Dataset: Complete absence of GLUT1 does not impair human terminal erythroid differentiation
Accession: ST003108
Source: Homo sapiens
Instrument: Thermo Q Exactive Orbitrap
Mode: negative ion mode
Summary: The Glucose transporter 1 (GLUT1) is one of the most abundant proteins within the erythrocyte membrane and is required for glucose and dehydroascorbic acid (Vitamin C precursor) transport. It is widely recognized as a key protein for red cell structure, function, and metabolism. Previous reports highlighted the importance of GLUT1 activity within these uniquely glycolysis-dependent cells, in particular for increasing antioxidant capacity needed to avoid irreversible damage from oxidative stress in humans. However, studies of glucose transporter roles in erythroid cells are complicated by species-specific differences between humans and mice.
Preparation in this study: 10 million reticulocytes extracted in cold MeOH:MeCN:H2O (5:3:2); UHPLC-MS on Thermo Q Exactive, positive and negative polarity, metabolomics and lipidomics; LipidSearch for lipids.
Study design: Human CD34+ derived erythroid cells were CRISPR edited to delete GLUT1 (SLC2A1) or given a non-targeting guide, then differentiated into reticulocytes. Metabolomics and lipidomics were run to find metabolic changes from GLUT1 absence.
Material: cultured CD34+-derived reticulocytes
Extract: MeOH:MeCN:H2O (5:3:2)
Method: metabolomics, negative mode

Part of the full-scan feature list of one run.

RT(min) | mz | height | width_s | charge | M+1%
2.79 | 122.0232 | 1.1e4 | 41 | - | -
2.79 | 216.0540 | 7.3e3 | 6 | - | -
2.79 | 111.0072 | 6.2e3 | 2 | - | -
2.79 | 139.0387 | 9.0e3 | 2 | - | -
2.79 | 596.1212 | 7.7e3 | 19 | - | -
2.79 | 168.0291 | 7.5e3 | 5 | - | -
2.79 | 229.1440 | 7.1e3 | 4 | - | -
2.80 | 407.3162 | 2.6e4 | 2 | 1 | 24
2.80 | 331.2839 | 9.3e3 | 4 | - | -
2.80 | 68.0125 | 6.7e3 | 4 | - | -
2.81 | 125.8987 | 8.6e3 | 11 | - | -
2.81 | 561.3334 | 8.0e3 | 9 | - | -
2.81 | 289.0866 | 6.6e3 | 8 | - | -
2.81 | 749.5706 | 6.3e3 | 4 | - | -
2.81 | 816.5756 | 4.3e4 | 25 | - | -
2.81 | 711.9797 | 3.9e4 | 16 | - | -
2.81 | 378.2923 | 2.6e4 | 46 | - | -
2.81 | 671.9490 | 1.6e4 | 9 | - | -
2.81 | 788.5451 | 1.1e4 | 12 | - | -
2.81 | 581.3564 | 1.1e4 | 21 | - | -
2.81 | 814.5503 | 9.4e3 | 21 | - | -
2.81 | 593.3920 | 9.3e3 | 28 | - | -
2.81 | 794.5700 | 8.7e3 | 14 | - | -
2.81 | 843.5496 | 7.5e3 | 6 | - | -
2.81 | 161.0992 | 7.2e3 | 7 | - | -
2.81 | 248.0796 | 6.7e3 | 4 | - | -
2.81 | 237.1490 | 5.7e3 | 5 | - | -
2.82 | 392.3081 | 4.2e4 | 44 | - | -
2.82 | 698.9720 | 3.7e4 | 11 | - | -
2.82 | 714.5079 | 3.6e4 | 20 | - | -
2.82 | 685.4618 | 3.5e4 | 12 | - | -
2.82 | 710.9722 | 3.0e4 | 10 | - | -
2.82 | 522.3896 | 2.0e4 | 28 | - | -
2.82 | 547.4213 | 1.8e4 | 24 | - | -
2.82 | 709.9647 | 1.4e4 | 7 | - | -
2.82 | 619.4828 | 1.4e4 | 11 | - | -
2.82 | 135.0491 | 1.2e4 | 20 | - | -
2.82 | 571.4357 | 1.1e4 | 3 | - | -
2.82 | 94.9234 | 1.0e4 | 11 | - | -
2.82 | 437.2862 | 7.8e3 | 4 | - | -
2.82 | 705.4781 | 7.1e3 | 2 | - | -
2.82 | 729.6251 | 6.2e3 | 3 | - | -
2.82 | 307.0773 | 5.8e3 | 9 | - | -
2.82 | 584.3832 | 9.7e3 | 11 | - | -
2.82 | 850.5593 | 9.0e3 | 6 | - | -
2.82 | 722.9721 | 8.6e3 | 11 | - | -
2.82 | 678.4514 | 8.4e3 | 3 | - | -
2.82 | 696.4548 | 7.5e3 | 8 | - | -
2.82 | 219.1018 | 6.8e3 | 4 | - | -
2.82 | 298.1559 | 5.5e3 | 5 | - | -
2.83 | 170.0447 | 6.8e3 | 6 | - | -
2.83 | 367.2434 | 5.9e3 | 3 | - | -
2.84 | 712.4850 | 3.7e4 | 14 | 2 | 76
2.84 | 421.2952 | 1.3e4 | 2 | - | -
2.84 | 859.5367 | 1.2e4 | 2 | - | -
2.84 | 663.4868 | 1.1e4 | 4 | - | -
2.84 | 791.5420 | 1.0e4 | 7 | - | -
2.84 | 548.4242 | 1.0e4 | 6 | - | -
2.84 | 549.3822 | 7.3e3 | 6 | - | -
2.84 | 677.4486 | 7.2e3 | 18 | - | -
2.84 | 618.4841 | 3.9e4 | 44 | - | -
2.84 | 436.2826 | 3.1e4 | 5 | - | -
2.84 | 594.3740 | 2.5e4 | 24 | 1 | 31
2.84 | 772.5285 | 2.3e4 | 13 | - | -
2.84 | 418.3434 | 2.1e4 | 57 | - | -
2.84 | 427.2184 | 1.5e4 | 5 | - | -
2.84 | 744.1396 | 1.0e4 | 8 | - | -
2.84 | 411.1691 | 9.6e3 | 7 | - | -
2.84 | 271.2276 | 6.0e3 | 13 | - | -
2.84 | 127.0749 | 5.7e3 | 4 | - | -
2.84 | 825.5467 | 5.1e3 | 5 | - | -
2.85 | 91.0204 | 5.1e4 | 6 | - | -
2.85 | 355.2849 | 1.9e4 | 2 | - | -
2.85 | 150.0006 | 1.3e4 | 15 | - | -
2.85 | 239.1283 | 1.2e4 | 10 | - | -
2.85 | 241.1077 | 1.0e4 | 20 | - | -
2.85 | 539.3252 | 1.0e4 | 8 | - | -
2.85 | 672.4524 | 1.0e4 | 16 | - | -
2.85 | 363.3268 | 9.6e3 | 2 | - | -
2.85 | 240.0635 | 9.2e3 | 5 | - | -
2.85 | 159.1014 | 8.7e3 | 4 | - | -
2.85 | 255.1962 | 8.3e3 | 15 | - | -
2.85 | 152.0340 | 7.8e3 | 8 | - | -
2.85 | 257.1391 | 7.4e3 | 20 | - | -
2.85 | 189.0578 | 6.7e3 | 12 | - | -
2.85 | 99.0071 | 5.4e3 | 5 | - | -
2.86 | 481.3320 | 2.7e4 | 2 | 1 | 32
2.86 | 240.0764 | 8.5e3 | 7 | - | -
2.86 | 393.3115 | 5.9e3 | 4 | - | -
2.87 | 341.2693 | 3.3e4 | 2 | 1 | 25
2.87 | 109.0392 | 6.9e3 | 4 | - | -
2.87 | 832.6059 | 6.7e3 | 2 | - | -
2.87 | 118.0283 | 6.5e3 | 10 | - | -
2.87 | 227.1646 | 6.4e3 | 4 | - | -
2.87 | 150.8882 | 4.5e4 | 2 | - | -
2.87 | 136.8971 | 3.8e4 | 2 | - | -
2.87 | 303.2328 | 9.1e3 | 7 | - | -
2.87 | 155.1065 | 5.7e3 | 4 | - | -
2.87 | 179.9878 | 5.3e3 | 3 | - | -
2.88 | 399.3224 | 1.9e4 | 2 | - | -
2.88 | 413.3382 | 1.7e4 | 2 | - | -
2.88 | 327.1802 | 7.3e3 | 10 | - | -
2.88 | 135.0436 | 1.1e4 | 62 | - | -
2.88 | 253.0928 | 6.6e3 | 6 | - | -
2.88 | 173.0628 | 6.0e3 | 2 | - | -
2.89 | 154.9642 | 8.3e3 | 10 | - | -
2.89 | 112.0389 | 6.1e3 | 5 | - | -
2.90 | 242.1756 | 1.7e4 | 6 | - | -
2.90 | 596.3473 | 6.8e3 | 6 | - | -
2.90 | 231.0868 | 5.5e3 | 3 | - | -
2.90 | 181.0244 | 5.4e3 | 6 | - | -
2.91 | 90.0261 | 5.2e3 | 5 | - | -
2.91 | 115.0022 | 6.5e3 | 3 | - | -
2.92 | 237.1490 | 4.8e3 | 5 | - | -
2.93 | 297.1526 | 6.6e4 | 42 | - | -
2.93 | 614.3577 | 5.7e4 | 5 | 1 | 46
2.93 | 136.8972 | 3.7e4 | 3 | - | -
2.93 | 462.2987 | 3.7e4 | 5 | - | -
2.93 | 180.0325 | 3.5e4 | 2 | - | -
2.93 | 598.4970 | 2.7e4 | 2 | 1 | 39
2.93 | 248.9728 | 2.2e4 | 34 | - | -
2.93 | 483.2780 | 2.1e4 | 2 | - | -
2.93 | 866.4635 | 2.1e4 | 2 | - | -
2.93 | 654.4609 | 2.1e4 | 2 | - | -
2.93 | 515.2806 | 1.8e4 | 2 | - | -
2.93 | 443.2592 | 1.8e4 | 2 | - | -
2.93 | 120.8952 | 1.7e4 | 3 | - | -
2.93 | 513.3600 | 1.3e4 | 7 | - | -
2.93 | 313.1647 | 1.1e4 | 22 | - | -
2.93 | 399.2511 | 1.0e4 | 3 | - | -
2.93 | 822.4371 | 9.6e3 | 3 | - | -
2.93 | 409.2712 | 8.2e3 | 3 | - | -
2.93 | 170.0448 | 7.9e3 | 4 | - | -
2.93 | 841.5748 | 7.0e3 | 2 | - | -
2.93 | 471.2732 | 6.8e3 | 5 | - | -
2.93 | 152.0010 | 6.8e3 | 7 | - | -
2.93 | 287.1137 | 6.0e3 | 6 | - | -
2.93 | 125.0956 | 5.9e3 | 5 | - | -
2.93 | 243.1596 | 5.7e3 | 4 | - | -
2.93 | 150.8882 | 5.6e4 | 2 | - | -
2.93 | 569.3283 | 5.3e4 | 2 | - | -
2.93 | 755.5263 | 4.1e4 | 2 | 1 | 41
2.93 | 441.2629 | 3.9e4 | 2 | - | -
2.93 | 605.3973 | 3.3e4 | 2 | 1 | 35
2.93 | 397.2540 | 3.0e4 | 2 | - | -
2.93 | 118.8981 | 2.9e4 | 2 | - | -
2.93 | 821.6466 | 2.8e4 | 4 | 1 | 47
2.93 | 110.9985 | 2.5e4 | 28 | - | -
2.93 | 571.3255 | 2.5e4 | 2 | - | -
2.93 | 353.1631 | 2.5e4 | 2 | - | -
2.93 | 729.6249 | 2.4e4 | 2 | 1 | 38
2.93 | 323.2203 | 2.3e4 | 2 | - | -
2.93 | 309.1741 | 2.1e4 | 6 | - | -
2.93 | 215.0319 | 2.0e4 | 6 | - | -
2.93 | 731.4359 | 1.8e4 | 3 | - | -
2.93 | 647.3058 | 1.8e4 | 3 | 1 | 39
2.93 | 848.4524 | 1.7e4 | 4 | 1 | 71
2.93 | 199.0061 | 1.6e4 | 3 | - | -
2.93 | 195.9048 | 1.6e4 | 2 | - | -
2.93 | 457.2578 | 1.5e4 | 3 | - | -
2.93 | 529.2797 | 1.4e4 | 4 | - | -
2.93 | 850.4674 | 1.4e4 | 3 | - | -
2.93 | 236.0957 | 1.3e4 | 16 | - | -
2.93 | 152.8853 | 1.3e4 | 7 | - | -
2.93 | 313.1916 | 1.3e4 | 2 | - | -
2.93 | 741.4978 | 1.3e4 | 2 | - | -
2.93 | 495.3172 | 1.2e4 | 2 | - | -
2.93 | 149.9932 | 1.2e4 | 50 | - | -
2.93 | 561.4368 | 1.2e4 | 5 | - | -
2.93 | 717.5267 | 1.1e4 | 4 | - | -
2.93 | 288.0722 | 1.1e4 | 5 | - | -
2.93 | 665.3167 | 1.0e4 | 6 | - | -
2.93 | 79.9558 | 9.8e3 | 13 | - | -
2.93 | 601.3553 | 8.6e3 | 2 | - | -
2.93 | 337.2054 | 8.3e3 | 4 | - | -
2.93 | 136.9899 | 7.9e3 | 4 | - | -
2.93 | 179.0549 | 7.4e3 | 2 | - | -
2.93 | 791.5432 | 7.3e3 | 5 | - | -
2.93 | 139.9975 | 6.2e3 | 6 | - | -
2.93 | 446.1703 | 5.3e3 | 5 | - | -
2.94 | 351.2202 | 3.7e4 | 2 | - | -
2.94 | 301.2381 | 2.9e4 | 2 | - | -
2.94 | 337.2360 | 1.9e4 | 2 | - | -
2.94 | 897.8128 | 8.4e3 | 2 | - | -
2.94 | 125.8984 | 8.2e3 | 2 | - | -
2.96 | 462.1163 | 6.7e3 | 6 | - | -
2.96 | 136.0390 | 5.9e3 | 3 | - | -
2.97 | 197.0134 | 1.0e4 | 29 | - | -
2.97 | 227.0142 | 7.1e3 | 13 | - | -
2.97 | 228.2044 | 5.9e3 | 8 | - | -
2.97 | 190.0135 | 5.4e3 | 4 | - | -
2.97 | 141.9224 | 7.1e3 | 9 | - | -
2.98 | 611.5435 | 4.3e4 | 2 | 1 | 47
2.98 | 381.1737 | 2.0e4 | 2 | - | -
2.98 | 327.2540 | 1.0e4 | 2 | - | -
2.98 | 377.2360 | 8.0e3 | 2 | - | -
2.98 | 797.5549 | 7.0e3 | 7 | - | -
2.99 | 111.0072 | 7.5e3 | 6 | - | -
2.99 | 722.4712 | 1.1e4 | 8 | - | -
3.00 | 393.3117 | 6.8e3 | 4 | - | -
3.01 | 138.8887 | 5.4e4 | 2 | - | -
3.01 | 427.2186 | 1.9e4 | 4 | - | -
3.01 | 340.2030 | 1.5e4 | 32 | - | -
3.01 | 138.8945 | 1.1e4 | 4 | - | -
3.01 | 259.1185 | 1.1e4 | 6 | - | -
3.01 | 125.8986 | 1.1e4 | 6 | - | -
3.01 | 255.0874 | 9.9e3 | 5 | - | -
3.01 | 535.3507 | 9.4e3 | 11 | - | -
3.01 | 741.4974 | 7.9e3 | 2 | - | -
3.01 | 257.1027 | 7.8e3 | 31 | - | -
3.01 | 253.0929 | 7.7e3 | 2 | - | -
3.01 | 403.2884 | 7.6e3 | 13 | - | -
3.01 | 163.0388 | 7.3e3 | 4 | - | -
3.01 | 539.3252 | 7.2e3 | 3 | - | -
3.01 | 341.1957 | 6.2e3 | 2 | - | -
3.01 | 168.0290 | 6.0e3 | 8 | - | -
3.01 | 227.1644 | 5.6e3 | 5 | - | -
3.01 | 420.1522 | 8.4e3 | 5 | - | -
3.01 | 687.4746 | 8.3e3 | 5 | - | -
3.01 | 152.0340 | 8.0e3 | 6 | - | -
3.01 | 150.9875 | 7.0e3 | 12 | - | -
3.01 | 145.0493 | 6.4e3 | 6 | - | -
3.01 | 850.4672 | 6.4e3 | 2 | - | -
3.01 | 805.5742 | 5.9e3 | 4 | - | -
3.01 | 125.0593 | 5.1e3 | 3 | - | -
3.01 | 525.3099 | 4.9e3 | 5 | - | -
3.02 | 167.0190 | 6.6e3 | 11 | - | -
3.02 | 175.0421 | 6.0e3 | 3 | - | -
3.03 | 709.9644 | 1.4e4 | 12 | - | -
3.03 | 139.0135 | 8.6e3 | 9 | - | -
3.03 | 417.3224 | 8.0e3 | 3 | - | -
3.03 | 728.5594 | 8.0e3 | 6 | - | -
3.03 | 267.2328 | 2.3e4 | 2 | - | -
3.03 | 700.4817 | 2.2e4 | 9 | - | -
3.03 | 828.5733 | 7.5e3 | 4 | - | -
3.03 | 271.1184 | 7.0e3 | 11 | - | -
3.03 | 112.0137 | 6.8e3 | 6 | - | -
3.04 | 307.2640 | 5.1e4 | 4 | 1 | 26
3.04 | 761.5819 | 2.3e4 | 19 | - | -
3.04 | 597.3678 | 1.0e4 | 11 | - | -
3.04 | 130.9427 | 8.5e3 | 27 | - | -
3.04 | 161.9344 | 7.3e3 | 3 | - | -
3.04 | 243.1597 | 7.1e3 | 5 | - | -
3.04 | 98.9703 | 7.0e3 | 7 | - | -
3.05 | 381.2284 | 5.8e4 | 2 | 1 | 25
3.05 | 441.2493 | 2.5e4 | 2 | - | -
3.05 | 671.9491 | 1.5e4 | 8 | - | -
3.05 | 522.3902 | 1.4e4 | 13 | - | -
3.05 | 476.3850 | 9.6e3 | 9 | - | -
3.05 | 561.4366 | 8.9e3 | 2 | - | -
3.05 | 752.5223 | 8.7e3 | 16 | - | -
3.05 | 677.4493 | 8.3e3 | 10 | - | -
3.05 | 818.5882 | 7.8e3 | 8 | - | -
3.05 | 173.0628 | 7.4e3 | 5 | - | -
3.05 | 583.3807 | 7.2e3 | 6 | - | -
3.05 | 427.2336 | 3.0e4 | 2 | - | -
3.05 | 417.2050 | 2.6e4 | 2 | - | -
3.05 | 211.1332 | 9.3e3 | 21 | - | -
3.05 | 243.1233 | 9.0e3 | 11 | - | -
3.05 | 311.2954 | 8.0e3 | 4 | - | -
3.06 | 314.0777 | 2.6e4 | 4 | - | -
3.06 | 655.1588 | 1.3e4 | 2 | - | -
3.06 | 786.6724 | 7.8e3 | 4 | - | -
3.06 | 549.3827 | 5.6e3 | 4 | - | -
3.07 | 91.0204 | 6.6e4 | 3 | - | -
3.07 | 645.1299 | 5.5e4 | 2 | 1 | 51
3.07 | 297.0468 | 4.2e4 | 3 | 1 | 18
3.07 | 315.0749 | 2.0e4 | 3 | - | -
3.07 | 705.4786 | 9.0e3 | 9 | - | -
3.08 | 723.4785 | 2.1e4 | 11 | - | -
3.08 | 611.3288 | 9.4e3 | 15 | - | -
3.08 | 515.3497 | 9.2e3 | 2 | - | -
3.08 | 125.8987 | 9.1e3 | 5 | - | -
3.08 | 559.3358 | 9.0e3 | 9 | - | -
3.08 | 581.3569 | 6.6e3 | 8 | - | -
3.09 | 712.9875 | 3.3e4 | 12 | - | -
3.09 | 642.5751 | 3.1e4 | 17 | 1 | 36
3.09 | 686.4685 | 2.4e4 | 13 | - | -
3.09 | 475.3909 | 1.7e4 | 5 | - | -
3.09 | 709.4631 | 1.4e4 | 9 | - | -
3.09 | 748.5664 | 1.4e4 | 16 | - | -
3.09 | 690.5809 | 1.3e4 | 13 | - | -
3.09 | 715.5110 | 1.3e4 | 11 | - | -
3.09 | 867.4667 | 1.1e4 | 25 | - | -
3.09 | 704.5977 | 1.1e4 | 23 | - | -
3.09 | 722.9724 | 1.0e4 | 9 | - | -
3.09 | 355.2852 | 1.0e4 | 2 | - | -
3.09 | 479.3737 | 7.4e3 | 3 | - | -
3.09 | 227.0142 | 7.2e3 | 2 | - | -
3.09 | 829.5350 | 6.9e3 | 7 | - | -
3.09 | 299.1492 | 6.4e3 | 6 | - | -
3.09 | 822.5759 | 5.2e3 | 4 | - | -
3.09 | 599.5436 | 2.2e4 | 3 | - | -
3.09 | 221.0812 | 9.3e3 | 29 | - | -
3.09 | 827.5629 | 9.0e3 | 6 | - | -
3.09 | 161.0443 | 8.9e3 | 66 | - | -
3.09 | 619.4829 | 8.3e3 | 31 | - | -
3.09 | 240.0810 | 8.3e3 | 4 | - | -
3.09 | 443.2593 | 7.3e3 | 9 | - | -
3.09 | 152.0340 | 6.8e3 | 9 | - | -
3.09 | 103.0385 | 6.8e3 | 11 | - | -
3.09 | 551.3622 | 6.7e3 | 4 | - | -
3.09 | 183.1016 | 6.4e3 | 3 | - | -
3.10 | 130.0495 | 7.0e3 | 4 | - | -
3.12 | 212.9984 | 9.3e3 | 32 | - | -
3.12 | 739.5386 | 7.9e3 | 10 | - | -
3.12 | 791.5422 | 6.6e3 | 6 | - | -
3.12 | 536.3804 | 6.2e4 | 26 | - | -
3.12 | 329.2879 | 5.6e4 | 29 | - | -
3.12 | 747.5667 | 3.0e4 | 13 | - | -
3.12 | 168.9882 | 1.8e4 | 43 | - | -
3.12 | 725.9947 | 1.5e4 | 9 | - | -
3.12 | 785.6695 | 1.4e4 | 15 | 1 | 54
3.12 | 298.1561 | 1.1e4 | 37 | - | -
3.12 | 795.5329 | 1.0e4 | 6 | - | -
3.12 | 821.5622 | 7.7e3 | 3 | - | -
3.12 | 84.0268 | 7.5e3 | 27 | - | -
3.12 | 205.1590 | 7.5e3 | 4 | - | -
3.12 | 327.1802 | 7.0e3 | 7 | - | -
3.12 | 229.1440 | 5.7e3 | 2 | - | -
3.13 | 293.1794 | 3.1e4 | 36 | - | -
3.13 | 158.9742 | 1.8e4 | 41 | - | -
3.13 | 126.9035 | 1.7e4 | 17 | - | -
3.13 | 116.9614 | 6.7e3 | 6 | - | -
3.13 | 753.5587 | 6.5e3 | 5 | - | -
3.14 | 138.8887 | 4.6e4 | 2 | - | -
3.14 | 326.1875 | 2.9e4 | 42 | - | -
3.14 | 133.9903 | 1.3e4 | 19 | - | -
3.14 | 267.1435 | 9.4e3 | 38 | - | -
3.14 | 822.6489 | 7.9e3 | 3 | - | -
3.14 | 392.3196 | 7.7e3 | 2 | - | -
3.14 | 112.0024 | 7.5e3 | 12 | - | -
3.14 | 315.1810 | 6.2e3 | 3 | - | -
3.14 | 393.2775 | 4.9e4 | 2 | - | -
3.14 | 367.3578 | 4.8e4 | 5 | 1 | 25
3.14 | 417.3220 | 4.7e4 | 2 | 1 | 22
3.14 | 194.9049 | 3.6e4 | 3 | - | -
3.14 | 403.3062 | 2.5e4 | 2 | - | -
3.14 | 537.3816 | 1.8e4 | 28 | - | -
3.14 | 125.8986 | 1.1e4 | 4 | - | -
3.14 | 672.4528 | 1.0e4 | 12 | - | -
3.14 | 279.1632 | 1.0e4 | 41 | - | -
3.14 | 90.0261 | 1.0e4 | 19 | - | -
3.14 | 656.4592 | 1.0e4 | 2 | - | -
3.14 | 719.1491 | 9.7e3 | 6 | - | -
3.14 | 161.9344 | 8.9e3 | 7 | - | -
3.14 | 809.5158 | 8.5e3 | 6 | - | -
3.14 | 96.0075 | 8.4e3 | 37 | - | -
3.14 | 367.2152 | 8.4e3 | 8 | - | -
3.14 | 197.0134 | 8.3e3 | 14 | - | -
3.14 | 83.9292 | 8.3e3 | 5 | - | -
3.14 | 79.9558 | 8.0e3 | 4 | - | -
3.14 | 228.2044 | 7.5e3 | 4 | - | -
3.14 | 127.0750 | 7.3e3 | 10 | - | -
3.14 | 687.4751 | 7.3e3 | 6 | - | -
3.14 | 366.1653 | 7.2e3 | 9 | - | -
3.14 | 487.4184 | 7.1e3 | 4 | - | -
3.14 | 169.0146 | 6.9e3 | 9 | - | -
3.14 | 227.1646 | 6.8e3 | 9 | - | -
3.15 | 141.9224 | 7.8e3 | 23 | - | -
3.15 | 832.6064 | 7.5e3 | 8 | - | -
3.15 | 341.1957 | 6.4e3 | 4 | - | -
3.16 | 513.3630 | 1.4e4 | 4 | - | -
3.16 | 113.0229 | 6.6e3 | 8 | - | -
3.17 | 297.2795 | 8.1e3 | 6 | - | -
3.17 | 179.9879 | 6.5e3 | 3 | - | -
3.18 | 599.5439 | 2.0e4 | 2 | - | -
3.18 | 150.0548 | 5.4e3 | 3 | - | -
3.19 | 125.8986 | 1.2e4 | 5 | - | -
3.19 | 369.2581 | 8.7e3 | 6 | - | -
3.19 | 227.0142 | 8.4e3 | 6 | - | -
3.19 | 596.3474 | 5.8e3 | 4 | - | -
3.20 | 499.0898 | 6.6e3 | 3 | - | -
3.20 | 393.3737 | 6.6e3 | 5 | - | -
3.20 | 793.5622 | 6.3e3 | 3 | - | -
3.20 | 187.1329 | 6.2e3 | 3 | - | -
3.21 | 168.0291 | 7.2e3 | 8 | - | -
3.21 | 476.3850 | 7.7e3 | 2 | - | -
3.21 | 613.5594 | 6.5e3 | 4 | - | -
3.21 | 156.9952 | 6.0e3 | 5 | - | -
3.22 | 126.9344 | 1.1e4 | 35 | - | -
3.22 | 243.1598 | 7.4e3 | 8 | - | -
3.22 | 369.2678 | 7.0e3 | 4 | - | -
3.22 | 170.0447 | 6.7e3 | 6 | - | -
3.22 | 564.3305 | 6.1e3 | 3 | - | -
3.22 | 214.8586 | 5.8e3 | 3 | - | -
3.23 | 415.3215 | 4.1e4 | 2 | 1 | 39
3.23 | 295.2639 | 2.3e4 | 3 | - | -
3.23 | 118.0144 | 1.9e4 | 33 | - | -
3.23 | 850.4682 | 1.2e4 | 23 | - | -
3.23 | 715.5111 | 1.1e4 | 17 | - | -
3.23 | 571.4366 | 1.0e4 | 3 | - | -
3.23 | 554.3012 | 9.3e3 | 7 | - | -
3.23 | 794.5706 | 8.8e3 | 3 | - | -
3.23 | 454.2733 | 8.6e3 | 3 | - | -
3.23 | 253.0930 | 8.5e3 | 21 | - | -
3.23 | 228.2044 | 8.5e3 | 16 | - | -
3.23 | 271.2277 | 8.4e3 | 21 | - | -
3.23 | 259.1184 | 8.0e3 | 12 | - | -
3.23 | 677.4489 | 7.8e3 | 6 | - | -
